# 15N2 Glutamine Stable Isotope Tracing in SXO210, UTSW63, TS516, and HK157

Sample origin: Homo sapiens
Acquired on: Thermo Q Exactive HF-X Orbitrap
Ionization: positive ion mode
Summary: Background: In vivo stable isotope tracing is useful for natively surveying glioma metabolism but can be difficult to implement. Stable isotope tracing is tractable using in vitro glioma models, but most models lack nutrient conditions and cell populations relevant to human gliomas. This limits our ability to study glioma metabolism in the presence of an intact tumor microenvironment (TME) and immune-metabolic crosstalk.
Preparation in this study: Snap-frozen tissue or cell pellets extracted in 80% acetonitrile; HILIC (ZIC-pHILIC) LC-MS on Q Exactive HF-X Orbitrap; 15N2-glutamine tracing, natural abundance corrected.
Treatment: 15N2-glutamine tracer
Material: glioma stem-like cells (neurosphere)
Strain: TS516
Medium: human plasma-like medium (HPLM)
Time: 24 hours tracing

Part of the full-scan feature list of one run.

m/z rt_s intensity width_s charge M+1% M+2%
77.567 489 1.1e5 15 - - -
100.021 490 3.8e5 10 - - -
695.131 490 2.8e5 7 - - -
245.058 490 2.6e5 7 - - -
162.021 490 2.5e5 10 - - -
340.027 490 2.3e5 10 - - -
207.058 490 2.3e5 17 - - -
77.021 490 2.3e5 8 - - -
717.113 490 2.2e5 11 - - -
77.022 490 1.8e5 8 - - -
76.021 490 1.7e5 9 - - -
223.032 490 1.4e5 18 - - -
535.119 491 4.5e5 11 - - -
309.088 491 4.2e5 9 - - -
88.039 491 4.0e5 7 - - -
224.840 492 4.2e5 18 - - -
95.060 492 2.8e5 9 - - -
136.021 492 1.1e5 8 - - -
426.046 493 3.2e5 14 - - -
235.150 493 3.1e5 6 - - -
86.060 493 1.9e5 7 - - -
88.021 493 1.5e5 6 - - -
405.983 493 1.4e5 9 - - -
368.027 494 4.8e5 13 - - -
392.032 494 4.4e5 9 - - -
171.076 494 3.9e5 7 - - -
82.065 494 1.7e5 7 - - -
313.142 494 1.2e5 9 - - -
245.112 495 4.5e5 6 - - -
390.009 495 4.3e5 9 - - -
131.033 495 3.2e5 7 - - -
177.099 495 2.8e5 7 - - -
408.007 495 2.3e5 18 - - -
77.623 495 1.4e5 10 - - -
148.534 495 1.1e5 6 - - -
397.071 495 1.1e5 8 - - -
84.058 497 3.9e5 6 - - -
149.057 497 3.8e5 8 - - -
231.061 497 3.3e5 14 - - -
115.086 497 2.4e5 9 - - -
